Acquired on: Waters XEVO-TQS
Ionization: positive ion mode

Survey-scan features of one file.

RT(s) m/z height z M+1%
10 163.993 3.8e6 - -
15 202.268 1.3e7 - -
15 201.948 1.1e7 - -
15 201.884 1.1e7 - -
15 201.820 1.1e7 - -
15 202.140 8.8e6 - -
15 202.076 8.8e6 - -
15 202.204 8.3e6 - -
15 201.756 8.2e6 - -
15 202.332 7.6e6 - -
15 202.396 7.5e6 - -
15 201.692 7.3e6 - -
15 201.628 6.8e6 - -
15 201.564 5.5e6 - -
15 202.524 4.4e6 - -
16 202.460 3.9e6 - -
18 301.924 5.1e6 - -
56 134.359 4.2e6 - -
59 176.026 3.7e6 - -
81 108.885 4.2e6 - -
83 109.205 4.4e6 - -
91 278.370 3.8e6 - -
97 219.230 4.0e6 - -
109 135.191 5.8e6 - -
139 160.473 5.1e6 - -
178 133.079 4.2e6 - -
179 226.718 4.4e6 - -
179 227.230 4.3e6 - -
188 149.592 4.5e6 - -
191 177.754 3.8e6 - -
198 387.883 4.2e6 - -
201 388.011 3.9e6 - -
205 388.139 4.4e6 - -
205 388.075 3.7e6 - -
206 387.755 4.4e6 - -
212 203.164 5.1e6 - -
212 172.890 4.9e6 - -
217 172.698 4.5e6 - -
218 432.239 4.8e6 - -
219 173.146 5.3e6 - -
219 176.090 3.7e6 - -
220 173.210 4.6e6 - -
221 173.082 5.3e6 - -
221 173.018 4.9e6 - -
222 432.175 6.2e6 - -
222 431.855 6.2e6 - -
222 431.983 5.0e6 - -
224 431.919 6.1e6 - -
224 133.015 4.9e6 - -
224 432.303 4.9e6 - -
224 431.727 4.7e6 - -
225 432.111 6.5e6 - -
225 431.599 4.7e6 - -
225 431.663 4.3e6 - -
226 431.791 5.3e6 - -
226 432.047 5.1e6 - -
226 161.305 3.8e6 - -
226 432.431 3.8e6 - -
227 173.402 5.3e6 - -
227 432.367 4.1e6 - -
231 194.972 3.8e6 - -
233 173.274 4.2e6 - -
234 137.687 3.9e6 - -
234 142.679 3.9e6 - -
244 475.506 4.2e6 - -
245 476.082 1.0e7 - -
246 475.954 1.2e7 - -
246 475.698 9.1e6 - -
246 475.570 6.5e6 - -
247 476.146 1.2e7 - -
247 476.018 1.0e7 - -
247 475.890 9.7e6 - -
247 475.826 9.5e6 - -
247 476.210 9.1e6 - -
247 476.274 8.3e6 - -
247 475.762 8.0e6 - -
247 475.634 7.8e6 - -
247 476.338 6.9e6 - -
247 476.466 5.1e6 - -
247 476.658 4.7e6 - -
247 476.530 4.5e6 - -
248 476.402 6.1e6 - -
255 174.234 4.1e6 - -
256 256.801 4.1e6 - -
257 172.826 5.5e6 - -
257 173.338 4.5e6 - -
258 127.702 3.7e6 - -
260 446.064 4.4e6 - -
260 446.000 3.8e6 - -
261 191.771 4.6e6 - -
261 172.634 4.1e6 - -
262 172.762 5.3e6 - -
265 560.057 3.9e6 - -
266 520.886 3.8e6 - -
267 519.926 1.5e7 - -
267 520.310 1.4e7 - -
267 520.246 1.4e7 - -
267 519.990 1.4e7 - -
267 520.118 1.3e7 - -
267 519.862 1.2e7 - -
